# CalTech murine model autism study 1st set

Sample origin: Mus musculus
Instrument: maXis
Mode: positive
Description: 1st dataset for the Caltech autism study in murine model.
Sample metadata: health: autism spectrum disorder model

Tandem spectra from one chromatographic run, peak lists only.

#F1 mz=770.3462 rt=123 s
peakList = [
    (129.1018,109),
    (144.0674,100),
    (175.1061,87),
    (217.0861,248),
    (232.1310,77),
    (470.2072,81),
    (532.2112,102),
    (588.5008,83),
    (591.1879,143),
    (770.3447,999)
]

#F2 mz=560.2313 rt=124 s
peakList = [
    (128.0547,61),
    (129.1033,97),
    (189.0865,90),
    (278.0587,81),
    (383.1526,64),
    (402.6824,61),
    (418.1679,61),
    (510.2143,78),
    (550.7470,114),
    (560.2307,999)
]

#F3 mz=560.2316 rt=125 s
peakList = [
    (129.0683,108),
    (171.0755,87),
    (200.0995,133),
    (232.0963,81),
    (321.0554,95),
    (386.9274,81),
    (523.1973,141),
    (527.8792,89),
    (528.5018,108),
    (560.2335,999)
]

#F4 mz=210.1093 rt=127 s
peakList = [
    (87.0427,78),
    (105.0313,98),
    (107.0220,70),
    (147.0808,98),
    (164.1776,84),
    (174.0319,75),
    (175.0835,67),
    (182.0647,89),
    (188.0528,87),
    (210.1078,999)
]

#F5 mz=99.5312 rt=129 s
peakList = [
    (86.9447,221),
    (87.0049,640),
    (96.0089,999)
]

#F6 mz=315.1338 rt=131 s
peakList = [
    (91.0568,102),
    (99.0848,105),
    (149.0580,157),
    (160.0755,157),
    (188.9649,102),
    (217.0802,99),
    (270.1537,96),
    (288.0611,96),
    (291.0521,113),
    (315.1324,999)
]

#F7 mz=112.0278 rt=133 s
peakList = [
    (81.0098,117),
    (84.0149,244),
    (88.0240,134),
    (92.8775,40),
    (93.0203,200),
    (97.0122,94),
    (97.0286,154),
    (106.0193,134),
    (112.0287,999)
]

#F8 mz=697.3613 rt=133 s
peakList = [
    (133.0833,45),
    (246.0945,39),
    (364.1921,30),
    (400.9840,27),
    (480.9887,29),
    (518.9348,29),
    (570.9526,30),
    (633.9639,31),
    (695.2236,36),
    (697.3633,999)
]

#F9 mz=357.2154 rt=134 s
peakList = [
    (99.0461,140),
    (123.1171,258),
    (143.0953,236),
    (159.0624,161),
    (164.9849,140),
    (202.1103,183),
    (250.1543,687),
    (324.2084,161),
    (355.2505,311),
    (357.2163,999)
]

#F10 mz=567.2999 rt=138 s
peakList = [
    (89.0586,124),
    (133.0847,133),
    (177.1130,53),
    (371.2307,51),
    (556.3091,151),
    (556.7986,108),
    (564.2921,174),
    (564.7941,190),
    (565.3032,67),
    (567.3022,999)
]

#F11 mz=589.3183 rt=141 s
peakList = [
    (89.0591,236),
    (133.0848,184),
    (177.1126,115),
    (578.3237,152),
    (578.8226,195),
    (579.3142,86),
    (586.3080,199),
    (586.8102,87),
    (587.3248,115),
    (589.3136,999)
]

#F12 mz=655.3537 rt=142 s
peakList = [
    (89.0593,117),
    (133.0871,90),
    (177.1123,32),
    (644.3583,156),
    (644.8639,102),
    (645.3569,39),
    (652.3434,260),
    (652.8602,220),
    (653.3670,128),
    (655.3533,999)
]

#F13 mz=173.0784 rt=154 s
peakList = [
    (118.0657,14),
    (129.9986,14),
    (130.9316,26),
    (132.0053,25),
    (148.9745,18),
    (150.0138,115),
    (154.9742,18),
    (156.9740,16),
    (167.0191,22),
    (173.0781,999)
]

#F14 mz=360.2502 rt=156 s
peakList = [
    (125.0700,144),
    (128.0705,232),
    (171.0741,711),
    (185.0872,280),
    (213.0919,212),
    (231.1014,366),
    (297.2169,139),
    (343.2218,989),
    (344.2194,179),
    (360.2518,999)
]

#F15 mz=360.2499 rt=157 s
peakList = [
    (128.0706,80),
    (171.0730,299),
    (185.0905,219),
    (231.0997,180),
    (247.1348,119),
    (323.0659,89),
    (326.2504,83),
    (343.2236,794),
    (344.2298,213),
    (360.2525,999)
]

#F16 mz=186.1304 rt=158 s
peakList = [
    (119.9799,157),
    (127.0742,136),
    (135.9520,128),
    (143.9622,191),
    (145.1054,140),
    (156.9561,140),
    (163.1155,999),
    (170.0253,132),
    (181.1287,523),
    (186.1313,714)
]

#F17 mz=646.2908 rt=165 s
peakList = [
    (500.2081,62),
    (518.2242,71),
    (536.2358,122),
    (554.2482,999),
    (555.2468,213),
    (556.2599,49),
    (557.2537,42),
    (572.2559,109),
    (573.2583,64),
    (646.2889,87)
]

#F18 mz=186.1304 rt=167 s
peakList = [
    (142.0855,88),
    (145.1052,78),
    (146.1015,68),
    (149.0197,74),
    (163.1139,999),
    (164.1196,142),
    (181.1271,296),
    (181.9514,86),
    (182.1249,64),
    (186.1326,331)
]

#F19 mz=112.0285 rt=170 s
peakList = [
    (75.0401,49),
    (88.0033,59),
    (88.0224,268),
    (88.0556,42),
    (97.0278,386),
    (100.0288,94),
    (107.0140,104),
    (112.0290,999)
]

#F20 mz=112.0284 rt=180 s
peakList = [
    (79.0162,207),
    (84.0151,539),
    (88.0039,344),
    (93.0124,379),
    (97.0276,735),
    (99.0213,276),
    (99.0314,264),
    (105.9979,287),
    (109.0153,356),
    (112.0274,999)
]

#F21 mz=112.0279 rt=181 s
peakList = [
    (81.0132,117),
    (84.0132,239),
    (88.0244,565),
    (93.0201,625),
    (95.0217,143),
    (97.0278,573),
    (107.0050,152),
    (107.0226,143),
    (109.0216,235),
    (112.0278,999)
]

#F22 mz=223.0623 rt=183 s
peakList = [
    (137.0100,161),
    (137.1356,172),
    (149.0117,262),
    (177.9803,161),
    (182.9547,166),
    (191.0021,262),
    (200.9645,187),
    (208.0412,207),
    (209.0119,282),
    (223.0630,999)
]

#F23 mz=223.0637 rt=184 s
peakList = [
    (113.9632,73),
    (130.9894,154),
    (135.1181,89),
    (156.0446,79),
    (181.0431,60),
    (191.0032,103),
    (196.9608,73),
    (207.0328,97),
    (209.0121,344),
    (223.0625,999)
]

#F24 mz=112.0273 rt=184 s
peakList = [
    (79.0314,125),
    (88.0239,251),
    (90.0164,174),
    (91.0277,154),
    (93.0201,236),
    (97.0100,212),
    (97.0281,116),
    (101.0296,145),
    (109.0209,150),
    (112.0278,999)
]

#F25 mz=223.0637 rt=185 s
peakList = [
    (111.8794,193),
    (149.0246,147),
    (163.0763,122),
    (195.1167,167),
    (198.9954,132),
    (205.1930,167),
    (207.0299,188),
    (209.0045,254),
    (209.9572,162),
    (223.0619,999)
]

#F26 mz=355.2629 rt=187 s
peakList = [
    (119.0871,158),
    (133.0995,115),
    (185.1373,173),
    (203.0090,93),
    (247.1733,140),
    (261.1898,93),
    (339.1366,103),
    (353.2279,140),
    (353.2611,103),
    (355.2584,999)
]

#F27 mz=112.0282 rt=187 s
peakList = [
    (80.0087,137),
    (88.0076,153),
    (88.0224,205),
    (93.0183,439),
    (93.0703,121),
    (99.0194,93),
    (102.0267,113),
    (112.0283,999)
]

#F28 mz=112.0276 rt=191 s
peakList = [
    (84.0160,159),
    (88.0235,465),
    (90.0144,130),
    (92.8619,122),
    (93.0217,342),
    (97.0086,188),
    (97.0287,632),
    (100.0259,126),
    (106.0166,241),
    (112.0291,999)
]

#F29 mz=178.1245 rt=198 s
peakList = [
    (91.0509,55),
    (120.1368,97),
    (130.9984,66),
    (144.0602,77),
    (155.0296,86),
    (155.9737,69),
    (159.0858,75),
    (161.1356,41),
    (167.0245,77),
    (178.1220,999)
]

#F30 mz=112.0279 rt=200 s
peakList = [
    (79.0173,492),
    (81.0078,492),
    (88.0255,999),
    (90.0134,492),
    (97.0261,190),
    (99.0205,539),
    (102.0229,381),
    (106.0125,507),
    (112.0275,983)
]

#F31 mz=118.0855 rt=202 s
peakList = [
    (113.9619,80),
    (118.0862,999)
]

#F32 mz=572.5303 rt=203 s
peakList = [
    (130.9999,281),
    (249.0396,188),
    (268.1819,160),
    (448.4568,169),
    (504.1788,169),
    (526.4997,999),
    (526.9985,300),
    (540.8781,169),
    (569.3275,211),
    (570.0404,188)
]

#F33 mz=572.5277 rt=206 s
peakList = [
    (226.9931,165),
    (319.9309,175),
    (487.1576,225),
    (515.0859,165),
    (526.4382,200),
    (526.5032,999),
    (527.0028,595),
    (531.5085,260),
    (535.5104,180),
    (547.0294,170)
]

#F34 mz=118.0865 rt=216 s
peakList = [
    (116.9656,50),
    (116.9982,62),
    (117.5817,43),
    (118.0869,999),
    (118.2350,62)
]

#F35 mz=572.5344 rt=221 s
peakList = [
    (86.9786,160),
    (185.9461,165),
    (268.9199,170),
    (271.9744,192),
    (272.0865,165),
    (423.1346,156),
    (474.9647,165),
    (526.5055,999),
    (527.0006,188),
    (565.9427,192)
]

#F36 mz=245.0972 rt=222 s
peakList = [
    (119.0796,115),
    (125.0275,134),
    (151.0095,95),
    (166.9746,103),
    (173.0153,118),
    (186.9267,99),
    (222.0025,126),
    (227.0291,103),
    (241.9424,126),
    (245.0999,999)
]

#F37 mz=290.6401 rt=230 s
peakList = [
    (80.9465,359),
    (152.1828,382),
    (178.0506,415),
    (199.0003,404),
    (227.2018,999),
    (240.0969,393),
    (242.9661,393),
    (243.1281,393),
    (249.1157,337),
    (251.1191,359)
]

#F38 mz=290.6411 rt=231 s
peakList = [
    (107.0863,533),
    (112.9960,710),
    (173.0957,710),
    (183.1381,644),
    (184.0706,999),
    (189.0396,644),
    (230.9819,621),
    (247.0639,555),
    (249.0145,599),
    (289.0693,733)
]

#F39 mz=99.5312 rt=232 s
peakList = [
    (87.0044,999),
    (88.0236,194),
    (88.0340,261),
    (89.9477,188),
    (96.0080,563),
    (97.0279,201)
]

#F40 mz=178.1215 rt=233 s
peakList = [
    (114.9068,90),
    (119.0153,114),
    (130.9996,145),
    (140.9974,90),
    (143.0028,106),
    (149.0067,427),
    (150.0122,82),
    (151.9674,125),
    (158.9602,94),
    (178.1203,999)
]

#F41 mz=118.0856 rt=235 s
peakList = [
    (107.0386,93),
    (118.0860,999)
]

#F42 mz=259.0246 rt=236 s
peakList = [
    (131.0031,417),
    (149.0109,528),
    (165.9875,158),
    (166.9767,405),
    (184.9880,609),
    (186.9884,278),
    (202.9985,324),
    (223.0483,999),
    (241.0591,177),
    (259.0262,559)
]

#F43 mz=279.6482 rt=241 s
peakList = [
    (104.1074,247),
    (181.0280,192),
    (184.0725,513),
    (212.9917,128),
    (216.9888,206),
    (228.9871,169),
    (233.0484,156),
    (240.0987,999),
    (241.1010,325),
    (243.2129,169)
]

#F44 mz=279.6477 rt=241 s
peakList = [
    (86.0949,128),
    (104.1082,202),
    (124.9973,146),
    (158.0142,109),
    (163.9585,101),
    (181.0085,141),
    (184.0732,484),
    (216.9797,120),
    (218.0378,93),
    (240.1004,999)
]

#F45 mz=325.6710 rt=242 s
peakList = [
    (124.9982,171),
    (175.1482,157),
    (181.0308,162),
    (184.0688,166),
    (185.9977,166),
    (219.8648,157),
    (240.1032,566),
    (279.8544,205),
    (280.1503,999),
    (281.1452,271)
]

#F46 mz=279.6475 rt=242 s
peakList = [
    (86.0959,220),
    (112.9901,253),
    (125.0022,382),
    (154.9422,268),
    (166.0605,201),
    (181.0254,239),
    (184.0733,999),
    (240.1015,803),
    (241.1021,263),
    (261.0948,210)
]

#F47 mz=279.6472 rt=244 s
peakList = [
    (80.9455,152),
    (124.9992,392),
    (146.0216,152),
    (148.0386,204),
    (177.0180,272),
    (184.0721,518),
    (195.0302,183),
    (226.0138,157),
    (240.0977,999),
    (246.9947,157)
]

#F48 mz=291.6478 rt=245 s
peakList = [
    (125.0034,554),
    (126.0031,243),
    (167.0514,252),
    (175.0243,252),
    (179.0664,285),
    (184.0740,999),
    (208.9796,243),
    (240.1035,965),
    (253.1031,260),
    (268.1640,260)
]

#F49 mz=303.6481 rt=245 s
peakList = [
    (104.0761,289),
    (104.1067,999),
    (118.9196,333),
    (130.9995,400),
    (184.0547,433),
    (184.0753,366),
    (210.9740,344),
    (216.9187,400),
    (240.1020,933),
    (260.1292,300)
]

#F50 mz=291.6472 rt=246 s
peakList = [
    (79.0496,411),
    (119.0845,529),
    (155.0057,588),
    (162.9480,500),
    (178.0829,470),
    (184.0782,999),
    (228.9720,411),
    (231.1393,411),
    (262.9666,632),
    (266.9463,411)
]

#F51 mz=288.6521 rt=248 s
peakList = [
    (131.0056,212),
    (135.1200,221),
    (181.9460,216),
    (184.0742,428),
    (188.9274,244),
    (214.9395,281),
    (227.1988,221),
    (240.0950,354),
    (256.0026,999),
    (270.9670,212)
]

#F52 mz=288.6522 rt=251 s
peakList = [
    (104.1063,386),
    (131.0019,217),
    (181.0285,238),
    (184.0742,856),
    (214.9380,296),
    (240.0969,439),
    (252.9600,227),
    (256.0033,999),
    (274.0149,360),
    (280.1553,418)
]

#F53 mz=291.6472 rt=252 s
peakList = [
    (104.1059,242),
    (105.1192,227),
    (125.0052,371),
    (131.0029,443),
    (154.9416,211),
    (167.0379,206),
    (180.9577,242),
    (184.0731,999),
    (198.9709,273),
    (240.0999,572)
]

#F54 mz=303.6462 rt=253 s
peakList = [
    (91.0548,571),
    (104.1088,305),
    (162.9466,415),
    (180.9597,344),
    (184.0721,999),
    (193.1331,350),
    (212.2346,564),
    (216.9910,240),
    (240.1001,272),
    (288.7686,305)
]

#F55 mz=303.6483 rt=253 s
peakList = [
    (92.0578,371),
    (104.1071,679),
    (133.1025,448),
    (168.0292,423),
    (180.9572,717),
    (184.0750,999),
    (228.9787,563),
    (267.0985,461),
    (281.1484,384),
    (289.1556,768)
]

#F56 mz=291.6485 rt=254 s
peakList = [
    (95.0838,254),
    (104.1037,273),
    (139.0272,292),
    (184.0735,999),
    (192.9502,245),
    (197.9948,264),
    (210.9703,236),
    (216.9781,245),
    (237.0573,254),
    (240.0989,358)
]

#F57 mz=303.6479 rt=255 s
peakList = [
    (91.0533,640),
    (166.0646,358),
    (172.9507,391),
    (184.0331,348),
    (184.0754,945),
    (198.9699,358),
    (212.2357,999),
    (213.2413,413),
    (282.0886,402),
    (282.1467,348)
]

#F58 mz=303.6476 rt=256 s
peakList = [
    (104.1080,863),
    (117.0688,424),
    (183.0194,484),
    (184.0701,999),
    (227.1244,424),
    (263.1226,590),
    (281.0380,484),
    (289.1533,575),
    (290.1336,500),
    (300.9234,454)
]

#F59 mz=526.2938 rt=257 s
peakList = [
    (104.1058,186),
    (184.0757,223),
    (186.0758,134),
    (240.1012,113),
    (313.2805,91),
    (385.2789,411),
    (523.2824,118),
    (523.3483,509),
    (524.3699,164),
    (526.2967,999)
]

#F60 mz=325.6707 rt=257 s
peakList = [
    (104.1030,560),
    (167.0276,530),
    (199.9684,469),
    (240.1001,999),
    (246.9910,515),
    (280.1475,741),
    (280.3029,469),
    (286.1245,605),
    (289.1505,954),
    (319.1991,545)
]

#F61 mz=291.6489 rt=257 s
peakList = [
    (104.1069,999),
    (112.9915,173),
    (118.9244,197),
    (124.9995,580),
    (131.0061,191),
    (172.9524,305),
    (184.0736,509),
    (191.0867,209),
    (228.9802,233),
    (272.0057,179)
]

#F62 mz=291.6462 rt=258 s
peakList = [
    (124.9990,596),
    (159.0477,634),
    (162.9485,941),
    (172.9502,538),
    (184.0729,807),
    (205.0359,711),
    (240.1015,999),
    (254.8239,538),
    (264.1352,596),
    (276.0509,500)
]

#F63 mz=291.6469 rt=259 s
peakList = [
    (86.0951,402),
    (104.1081,589),
    (112.9909,331),
    (123.0503,367),
    (123.0789,216),
    (158.0393,230),
    (184.0741,999),
    (228.2067,237),
    (240.0987,381),
    (246.9863,208)
]

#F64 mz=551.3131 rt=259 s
peakList = [
    (104.1071,260),
    (128.9375,69),
    (184.0721,186),
    (216.9739,82),
    (485.5615,82),
    (520.2060,85),
    (529.5048,65),
    (542.3283,110),
    (546.7961,106),
    (551.3156,999)
]

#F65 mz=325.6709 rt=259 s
peakList = [
    (134.0235,270),
    (175.0540,306),
    (184.0707,351),
    (188.0735,450),
    (206.0864,342),
    (273.0029,414),
    (280.1567,999),
    (285.1772,297),
    (289.1483,558),
    (308.0951,261)
]

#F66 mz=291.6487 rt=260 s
peakList = [
    (119.0909,859),
    (124.0862,767),
    (134.9781,813),
    (149.0118,953),
    (180.9574,999),
    (184.0701,953),
    (210.9708,790),
    (216.9781,859),
    (228.9756,906),
    (290.0952,767)
]

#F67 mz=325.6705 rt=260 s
peakList = [
    (80.9480,304),
    (95.0164,178),
    (135.9239,155),
    (137.0562,149),
    (257.1916,161),
    (260.9593,224),
    (280.1556,368),
    (289.1227,195),
    (289.1576,999),
    (293.9718,155)
]

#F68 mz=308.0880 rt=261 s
peakList = [
    (171.0397,119),
    (240.1014,355),
    (277.1657,164),
    (277.7166,106),
    (285.0760,999),
    (286.0760,172),
    (286.1548,111),
    (303.0845,217),
    (306.1611,125),
    (308.0887,244)
]

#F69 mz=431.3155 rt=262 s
peakList = [
    (97.0660,217),
    (149.0938,156),
    (151.1096,107),
    (171.0112,104),
    (209.1362,128),
    (395.2972,241),
    (396.3201,122),
    (413.3003,113),
    (423.7599,134),
    (431.3191,999)
]

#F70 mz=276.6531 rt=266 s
peakList = [
    (104.1067,999),
    (167.0432,456),
    (177.1660,382),
    (184.0776,321),
    (217.1044,493),
    (228.9712,333),
    (240.0969,296),
    (255.9949,493),
    (267.0569,395),
    (267.7910,456)
]

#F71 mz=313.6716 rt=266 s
peakList = [
    (104.1070,65),
    (172.9514,59),
    (184.0690,152),
    (199.9794,46),
    (214.9383,52),
    (277.1528,202),
    (286.1569,98),
    (286.2660,47),
    (304.6697,61),
    (313.6697,999)
]

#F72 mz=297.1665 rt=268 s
peakList = [
    (137.1344,369),
    (184.0760,490),
    (196.9330,309),
    (214.9386,912),
    (240.1022,402),
    (256.0019,738),
    (257.0020,375),
    (274.0148,999),
    (277.1574,382),
    (279.2348,309)
]

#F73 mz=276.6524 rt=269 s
peakList = [
    (81.0710,615),
    (83.0840,557),
    (104.1073,864),
    (123.1190,615),
    (126.0353,538),
    (158.0418,999),
    (187.9224,634),
    (234.0681,903),
    (240.0295,557),
    (268.1502,557)
]

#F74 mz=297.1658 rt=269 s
peakList = [
    (158.0424,148),
    (214.9370,161),
    (239.2337,254),
    (241.9904,190),
    (256.0014,999),
    (274.0246,178),
    (276.1775,169),
    (277.1539,334),
    (279.2415,161),
    (285.1303,161)
]

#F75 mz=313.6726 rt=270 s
peakList = [
    (154.9350,228),
    (181.0274,190),
    (184.0718,350),
    (214.9402,319),
    (216.9808,152),
    (277.1548,691),
    (279.1575,167),
    (286.1586,304),
    (306.6855,194),
    (313.6712,999)
]

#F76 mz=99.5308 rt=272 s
peakList = [
    (83.9980,150),
    (87.0028,807),
    (88.0214,370),
    (96.0101,999),
    (97.0099,240),
    (97.0237,171)
]

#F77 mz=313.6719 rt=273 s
peakList = [
    (131.0069,141),
    (184.0740,379),
    (216.9798,186),
    (217.9880,149),
    (255.9978,134),
    (267.8434,156),
    (268.1481,197),
    (277.1501,271),
    (312.0283,152),
    (313.6719,999)
]

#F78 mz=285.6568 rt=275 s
peakList = [
    (86.0696,666),
    (115.9429,666),
    (151.0130,714),
    (151.0948,595),
    (161.1371,738),
    (166.9845,690),
    (180.9640,809),
    (237.0804,999),
    (248.2437,619),
    (277.1418,785)
]

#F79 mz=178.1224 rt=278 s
peakList = [
    (91.0547,81),
    (119.0498,153),
    (126.0257,51),
    (149.0164,94),
    (150.0636,70),
    (178.1197,999)
]

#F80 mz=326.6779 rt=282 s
peakList = [
    (104.1086,147),
    (112.9909,166),
    (135.0017,166),
    (136.9298,189),
    (154.9392,249),
    (180.9611,147),
    (184.0760,589),
    (279.0754,161),
    (281.1650,239),
    (290.1610,999)
]

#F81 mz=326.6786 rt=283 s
peakList = [
    (86.0978,384),
    (109.0125,341),
    (117.0489,350),
    (118.9206,410),
    (136.9300,444),
    (154.9364,410),
    (258.7245,341),
    (268.2800,324),
    (290.1646,999),
    (326.6801,649)
]

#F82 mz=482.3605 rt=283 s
peakList = [
    (104.1071,262),
    (125.0006,85),
    (184.0755,198),
    (198.0583,50),
    (240.0949,52),
    (354.1435,66),
    (373.0920,59),
    (419.2639,57),
    (480.3375,438),
    (482.3618,999)
]

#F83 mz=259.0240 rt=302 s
peakList = [
    (134.9961,138),
    (149.0204,173),
    (167.0281,146),
    (177.0125,120),
    (181.0471,133),
    (184.9924,369),
    (186.0281,115),
    (202.9956,364),
    (223.0494,555),
    (259.0248,999)
]

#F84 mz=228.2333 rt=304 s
peakList = [
    (90.9764,79),
    (119.0811,65),
    (123.1140,87),
    (163.9395,59),
    (166.0198,87),
    (179.1096,79),
    (180.0026,65),
    (190.0583,65),
    (213.1643,65),
    (228.2327,999)
]

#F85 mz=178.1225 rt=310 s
peakList = [
    (101.0066,125),
    (112.9449,103),
    (130.9997,205),
    (142.0057,144),
    (152.0210,99),
    (152.9659,99),
    (159.0149,129),
    (167.0248,209),
    (178.1207,999)
]

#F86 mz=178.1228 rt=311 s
peakList = [
    (118.9632,75),
    (131.0024,71),
    (149.0070,135),
    (151.9245,111),
    (152.9761,63),
    (167.0204,309),
    (174.9757,83),
    (178.1240,999)
]

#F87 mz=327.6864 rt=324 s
peakList = [
    (112.9902,268),
    (167.0249,186),
    (184.0746,277),
    (282.1615,161),
    (290.2039,169),
    (291.1711,433),
    (295.2292,169),
    (299.6854,161),
    (300.6772,202),
    (327.6909,999)
]

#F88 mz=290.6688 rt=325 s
peakList = [
    (85.9675,432),
    (90.9754,365),
    (118.9239,824),
    (137.0317,500),
    (184.0737,999),
    (216.9804,486),
    (223.1253,459),
    (263.1447,446),
    (270.9875,378),
    (280.9206,432)
]

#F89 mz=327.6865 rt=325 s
peakList = [
    (104.1072,212),
    (137.1307,130),
    (184.0726,118),
    (198.9659,123),
    (282.1614,241),
    (291.1736,409),
    (299.6714,224),
    (300.6711,120),
    (308.6730,190),
    (327.6884,999)
]

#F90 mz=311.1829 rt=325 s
peakList = [
    (83.0887,571),
    (205.9727,428),
    (214.9443,601),
    (240.0988,438),
    (256.0015,989),
    (257.0034,520),
    (291.1643,999),
    (295.8890,387),
    (299.6759,989),
    (309.1428,479)
]

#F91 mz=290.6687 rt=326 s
peakList = [
    (86.0947,820),
    (184.0699,462),
    (188.9243,462),
    (190.9623,432),
    (197.9435,552),
    (227.1992,895),
    (267.2656,581),
    (281.8445,626),
    (282.1677,999),
    (289.1342,403)
]

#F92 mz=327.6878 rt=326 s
peakList = [
    (104.1064,126),
    (162.9511,145),
    (167.0441,126),
    (184.0715,226),
    (196.9308,100),
    (229.9837,122),
    (291.1720,298),
    (299.6750,130),
    (300.1801,88),
    (327.6880,999)
]

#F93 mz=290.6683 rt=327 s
peakList = [
    (136.9295,517),
    (147.0622,388),
    (148.0231,470),
    (154.9423,341),
    (180.9479,470),
    (184.0708,670),
    (211.1710,317),
    (227.2049,999),
    (233.1073,329),
    (282.1754,376)
]

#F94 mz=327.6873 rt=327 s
peakList = [
    (125.0005,98),
    (149.0118,217),
    (167.0414,161),
    (184.0721,351),
    (228.9762,146),
    (254.1616,107),
    (255.9988,134),
    (291.1716,354),
    (299.6765,202),
    (327.6875,999)
]

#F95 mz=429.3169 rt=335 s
peakList = [
    (155.9746,102),
    (180.9606,128),
    (224.9277,113),
    (261.1331,121),
    (356.2070,128),
    (357.1316,113),
    (364.8273,124),
    (370.1642,128),
    (376.2032,110),
    (429.3173,999)
]

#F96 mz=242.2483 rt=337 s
peakList = [
    (84.9078,99),
    (102.0904,70),
    (123.1189,57),
    (184.0715,97),
    (212.9424,50),
    (237.0336,65),
    (242.2473,999)
]

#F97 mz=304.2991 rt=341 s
peakList = [
    (86.0937,82),
    (184.0741,74),
    (190.9575,67),
    (207.0539,84),
    (239.8911,69),
    (244.0164,69),
    (264.2227,67),
    (284.8337,72),
    (291.1661,77),
    (304.3006,999)
]

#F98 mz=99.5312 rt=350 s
peakList = [
    (78.9349,184),
    (87.0035,999),
    (88.0234,175),
    (96.0110,771)
]

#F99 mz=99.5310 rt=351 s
peakList = [
    (87.0037,999),
    (88.0086,170),
    (96.0088,327),
    (97.0088,318)
]

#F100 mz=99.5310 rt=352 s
peakList = [
    (77.9989,468),
    (79.0139,392),
    (86.9947,430),
    (90.9502,228),
    (96.0082,999),
    (97.0086,228)
]

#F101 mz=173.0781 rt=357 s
peakList = [
    (149.9382,123),
    (150.0022,26),
    (150.0649,37),
    (160.0274,24),
    (173.0777,999)
]

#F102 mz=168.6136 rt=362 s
peakList = [
    (82.9445,650),
    (84.9599,999),
    (124.0727,724),
    (126.1046,550),
    (132.0041,574),
    (151.1120,474)
]

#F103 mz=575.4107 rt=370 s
peakList = [
    (134.9959,47),
    (305.2447,47),
    (357.8929,37),
    (362.9349,50),
    (506.3819,47),
    (536.0094,40),
    (540.4385,43),
    (572.0202,62),
    (572.4619,38),
    (575.4170,999)
]

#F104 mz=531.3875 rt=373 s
peakList = [
    (231.0830,48),
    (318.2602,49),
    (320.1835,54),
    (337.1960,100),
    (383.8053,53),
    (398.8729,54),
    (438.2038,68),
    (439.2330,80),
    (485.2556,49),
    (531.3896,999)
]

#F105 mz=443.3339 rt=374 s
peakList = [
    (177.0296,31),
    (192.9409,32),
    (195.0149,25),
    (202.9796,24),
    (229.0672,23),
    (310.2516,21),
    (325.2074,30),
    (351.4294,32),
    (418.7452,22),
    (443.3341,999)
]

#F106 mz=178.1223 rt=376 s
peakList = [
    (119.0482,90),
    (126.0436,90),
    (131.0025,87),
    (136.0828,60),
    (137.1167,83),
    (140.9952,143),
    (159.0057,87),
    (162.0887,63),
    (164.0889,73),
    (178.1195,999)
]

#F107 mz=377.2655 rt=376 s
peakList = [
    (89.0584,124),
    (107.0717,105),
    (131.0005,105),
    (165.0717,101),
    (195.1259,319),
    (235.9305,105),
    (264.9756,136),
    (331.2073,124),
    (375.2636,120),
    (377.2690,999)
]

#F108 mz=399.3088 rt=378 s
peakList = [
    (228.0157,68),
    (236.8770,63),
    (242.9325,71),
    (243.0960,83),
    (280.8097,65),
    (306.3528,80),
    (362.0988,71),
    (376.2584,80),
    (380.2840,63),
    (399.3060,999)
]

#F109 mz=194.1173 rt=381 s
peakList = [
    (86.9732,111),
    (107.0665,89),
    (130.9956,85),
    (134.0643,126),
    (135.0467,167),
    (140.9012,89),
    (162.1088,104),
    (170.9689,134),
    (177.0110,189),
    (194.1204,999)
]

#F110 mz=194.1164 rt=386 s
peakList = [
    (89.0612,46),
    (132.9202,61),
    (133.0832,41),
    (135.0423,277),
    (151.9361,49),
    (165.9210,49),
    (170.9506,41),
    (175.1053,68),
    (194.1189,999)
]

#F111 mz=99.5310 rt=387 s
peakList = [
    (88.0237,221),
    (90.9454,91),
    (96.0085,999),
    (97.0133,168)
]

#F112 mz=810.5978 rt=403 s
peakList = [
    (125.0002,40),
    (184.0734,999),
    (185.0741,60),
    (265.2560,25),
    (542.4690,22),
    (629.5521,25),
    (806.5499,55),
    (807.5682,113),
    (808.5897,74),
    (810.6020,250)
]

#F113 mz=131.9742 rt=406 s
peakList = [
    (86.0952,709),
    (88.0061,773),
    (89.9632,838),
    (106.0138,999),
    (108.9140,644),
    (112.9923,677),
    (113.9617,516),
    (120.0240,580)
]

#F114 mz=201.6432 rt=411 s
peakList = [
    (89.9278,554),
    (161.0262,349),
    (161.1209,867),
    (179.1268,530),
    (181.1397,445),
    (187.8031,325),
    (188.1334,842),
    (190.1359,999),
    (195.9672,349),
    (197.1397,457)
]

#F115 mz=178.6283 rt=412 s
peakList = [
    (107.0240,541),
    (119.0509,708),
    (142.0224,791),
    (159.0273,832),
    (174.2084,999)
]

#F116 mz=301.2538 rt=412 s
peakList = [
    (111.1199,179),
    (125.1294,121),
    (170.1257,326),
    (179.1292,121),
    (185.1535,147),
    (248.9371,142),
    (268.1441,226),
    (282.2743,326),
    (283.2842,210),
    (301.2540,999)
]

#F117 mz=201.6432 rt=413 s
peakList = [
    (89.9798,260),
    (125.9538,299),
    (140.9977,268),
    (170.1261,283),
    (179.1272,260),
    (180.1199,409),
    (186.0611,354),
    (188.1300,920),
    (190.1347,999),
    (199.1408,653)
]

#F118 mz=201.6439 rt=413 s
peakList = [
    (146.0655,467),
    (152.9948,548),
    (160.9296,467),
    (179.1281,951),
    (187.8250,500),
    (188.1277,999),
    (190.1332,758),
    (190.9133,628),
    (197.0986,451),
    (199.1391,419)
]
